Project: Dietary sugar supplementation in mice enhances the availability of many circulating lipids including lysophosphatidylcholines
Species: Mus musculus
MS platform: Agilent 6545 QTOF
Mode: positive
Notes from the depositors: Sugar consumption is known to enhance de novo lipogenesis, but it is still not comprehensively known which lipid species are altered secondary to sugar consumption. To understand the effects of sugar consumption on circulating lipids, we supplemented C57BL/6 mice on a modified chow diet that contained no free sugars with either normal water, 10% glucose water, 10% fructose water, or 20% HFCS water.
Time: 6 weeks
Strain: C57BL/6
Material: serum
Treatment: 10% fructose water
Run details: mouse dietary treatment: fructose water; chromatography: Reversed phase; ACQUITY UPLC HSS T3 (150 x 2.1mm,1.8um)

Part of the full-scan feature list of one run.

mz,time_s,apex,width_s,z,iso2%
946.5,1009,3.5e2,5,-,-
936.6,1009,3.4e2,5,-,-
968.5,1009,3.3e2,4,-,-
990.4,1009,3.0e2,5,-,-
840.6,1010,7.2e2,9,-,-
716.4,1010,3.5e2,2,-,-
284.3,1010,2.9e2,3,-,-
792.5,1010,1.3e3,6,-,-
788.6,1010,9.6e2,4,-,-
660.5,1010,3.9e2,16,-,-
805.5,1010,3.8e2,6,-,-
860.5,1010,3.7e2,5,-,-
742.5,1011,4.6e2,5,-,-
807.6,1012,3.5e2,4,-,-
469.4,1012,4.7e2,6,-,-
445.4,1012,4.7e2,4,-,-
202.9,1014,2.8e2,3,-,-
832.6,1014,1.3e3,8,-,-
772.6,1014,1.1e3,9,-,-
704.5,1015,3.7e2,5,-,-
242.9,1015,8.3e2,16,-,-
264.9,1016,5.1e2,28,-,-
796.5,1018,1.1e3,8,-,-
912.6,1019,9.0e2,5,-,-
773.6,1019,7.9e2,17,-,-
889.6,1020,1.0e3,6,1,-
788.5,1020,2.6e2,6,-,-
911.6,1020,1.5e3,6,-,-
906.6,1020,9.4e2,6,1,-
933.5,1020,6.1e2,6,1,-
487.4,1021,4.2e2,3,-,-
795.6,1022,5.5e2,4,-,-
818.6,1022,7.3e2,6,1,-
794.5,1022,5.4e2,10,-,-
257.3,1023,1.0e3,8,-,-
772.5,1023,1.0e3,6,-,-
486.4,1023,1.0e3,5,-,-
924.3,1023,9.9e2,4,1,-
563.6,1023,7.3e2,6,-,-
771.6,1023,5.0e2,6,-,-
686.6,1023,5.0e2,7,-,-
736.6,1023,3.7e2,4,-,-
369.4,1023,1.3e3,14,-,-
1215.7,1023,6.2e2,3,1,-
597.5,1023,5.4e2,5,-,-
370.4,1023,5.3e2,11,-,-
804.6,1023,5.0e2,12,-,-
304.3,1023,3.8e2,3,-,-
247.2,1023,3.6e2,6,-,-
427.4,1023,3.0e2,2,-,-
742.6,1024,1.7e3,8,1,-
790.6,1024,1.4e3,7,1,-
1199.8,1024,5.2e2,3,-,-
718.6,1024,5.2e2,8,-,-
592.6,1024,1.6e3,4,1,22
783.6,1024,1.5e3,10,-,-
818.6,1024,7.9e2,7,1,-
793.6,1024,7.7e2,8,-,-
263.2,1024,6.2e2,7,-,-
556.5,1024,5.9e2,7,-,-
391.3,1024,4.8e2,6,-,-
184.2,1024,4.4e2,5,-,-
445.4,1024,3.3e2,4,-,-
830.6,1024,3.2e2,3,-,-
265.3,1025,9.4e2,8,-,-
798.6,1025,8.5e2,5,-,-
346.3,1025,4.7e2,4,-,-
483.4,1025,4.5e2,4,-,-
156.1,1025,4.5e2,5,-,-
198.2,1025,3.8e2,7,-,-
226.2,1025,2.8e2,4,-,-
509.5,1025,4.4e2,4,-,-
383.3,1025,3.6e2,8,-,-
936.6,1026,3.5e2,14,-,-
524.5,1026,5.3e2,6,-,-
506.5,1026,3.2e2,4,-,-
823.6,1026,2.8e2,4,-,-
800.6,1026,2.7e2,6,-,-
780.6,1027,1.4e3,8,-,-
832.6,1027,1.2e3,8,-,-
777.6,1027,6.5e2,16,-,-
170.2,1027,4.0e2,5,-,-
845.6,1027,2.7e2,3,-,-
820.6,1028,5.0e2,2,-,-
184.1,1028,5.0e2,8,-,-
857.1,1028,1.0e3,8,-,-
878.6,1028,9.0e2,6,1,-
1054.5,1028,6.0e2,11,1,-
1274.4,1028,4.4e2,4,-,-
1273.9,1028,4.0e2,4,-,-
1690.2,1028,3.7e2,3,1,-
798.6,1029,1.7e3,6,1,-
816.6,1029,1.6e3,9,1,-
385.3,1029,1.5e3,5,1,-
781.6,1029,7.9e2,9,-,-
992.6,1029,5.5e2,9,-,-
1076.5,1029,3.9e2,10,-,-
778.6,1029,3.4e2,13,-,-
603.5,1029,3.2e2,2,-,-
892.7,1029,1.6e3,6,1,-
1668.2,1029,7.7e2,5,1,-
776.6,1029,5.2e2,7,-,-
915.5,1030,5.8e2,8,1,-
873.6,1030,1.1e3,9,1,-
820.6,1030,1.1e3,2,1,-
1032.5,1030,8.3e2,10,1,-
744.6,1030,8.2e2,8,-,-
753.6,1030,6.6e2,8,-,-
864.5,1030,3.0e2,6,-,-
952.6,1030,2.4e2,4,-,-
941.6,1033,1.7e3,11,1,-
746.5,1033,1.3e3,6,1,-
744.6,1033,6.5e2,2,-,-
914.5,1033,8.0e2,11,-,-
634.5,1033,4.6e2,2,-,-
832.6,1034,5.4e2,2,-,-
595.5,1034,4.6e2,7,-,-
484.4,1034,3.9e2,23,-,-
882.6,1034,3.6e2,6,-,-
283.3,1034,9.2e2,11,-,-
656.5,1034,4.9e2,6,-,-
716.4,1034,3.7e2,27,-,-
440.4,1034,3.2e2,5,-,-
744.6,1035,9.7e2,2,1,-
634.5,1035,6.6e2,4,-,-
661.5,1035,5.0e2,7,1,-
824.5,1035,4.4e2,6,-,-
862.6,1035,3.4e2,6,-,-
264.9,1035,2.9e2,4,-,-
547.4,1035,7.5e2,5,1,-
383.4,1035,4.5e2,3,-,-
616.5,1035,4.1e2,22,-,-
695.5,1035,4.1e2,5,-,-
430.4,1035,3.9e2,4,-,-
607.4,1035,3.1e2,3,-,-
220.9,1036,6.4e2,5,-,-
708.5,1036,6.1e2,5,-,-
346.3,1036,5.4e2,5,-,-
769.6,1036,5.1e2,6,-,-
569.4,1036,3.5e2,3,-,-
750.5,1037,1.6e3,9,-,-
665.6,1037,6.6e2,14,-,-
694.5,1037,9.3e2,6,-,-
199.0,1037,3.3e2,6,-,-
744.6,1038,9.6e2,6,-,-
704.5,1038,3.8e2,36,-,-
582.5,1038,1.2e3,6,1,-
772.5,1038,7.3e2,9,-,-
820.6,1038,5.0e2,3,-,-
650.6,1039,4.9e2,5,-,-
820.1,1039,4.6e2,9,-,-
617.5,1039,4.2e2,5,-,-
751.5,1039,8.5e2,9,1,-
818.6,1040,6.3e2,10,-,-
919.6,1040,4.2e2,10,-,-
440.4,1040,3.4e2,4,-,-
819.6,1040,6.6e2,6,-,-
986.5,1040,2.9e2,4,-,-
980.5,1041,7.4e2,10,1,-
842.5,1041,6.4e2,9,-,-
799.6,1041,4.2e2,13,-,-
844.5,1041,2.7e2,8,-,-
772.1,1042,1.1e3,7,-,-
958.5,1042,1.1e3,10,1,-
804.6,1042,5.2e2,5,1,-
819.6,1042,3.8e2,8,-,-
882.0,1042,2.8e2,3,-,-
840.5,1042,1.6e3,8,1,-
868.5,1042,1.5e3,8,-,-
1542.1,1042,1.4e3,6,1,-
771.6,1042,1.2e3,6,-,-
1520.2,1042,1.2e3,6,1,-
1162.9,1042,1.1e3,5,1,-
1162.4,1042,8.6e2,5,1,-
1002.5,1042,4.7e2,8,1,-
881.5,1042,4.4e2,3,-,-
843.5,1042,3.0e2,5,-,-
862.6,1042,2.8e2,4,-,-
1205.3,1042,2.6e2,3,-,-
798.6,1043,1.1e3,9,-,-
484.4,1043,3.7e2,12,-,-
673.5,1043,6.6e2,6,-,-
770.6,1043,5.5e2,9,-,-
744.6,1043,3.9e2,7,-,-
722.5,1043,3.8e2,7,-,-
935.5,1043,3.1e2,6,-,-
687.6,1044,4.5e2,7,-,-
849.6,1045,6.7e2,2,-,-
674.5,1045,3.9e2,4,-,-
660.5,1045,3.8e2,25,-,-
788.6,1046,1.5e3,2,-,-
700.5,1046,5.9e2,5,-,-
748.5,1046,3.5e2,17,-,-
1592.2,1046,1.0e3,5,1,-
797.1,1046,9.4e2,6,-,-
1187.9,1046,9.0e2,4,1,-
892.5,1046,8.4e2,13,-,-
1187.4,1046,6.4e2,5,1,-
804.6,1046,4.2e2,5,-,-
917.6,1047,1.7e3,8,1,-
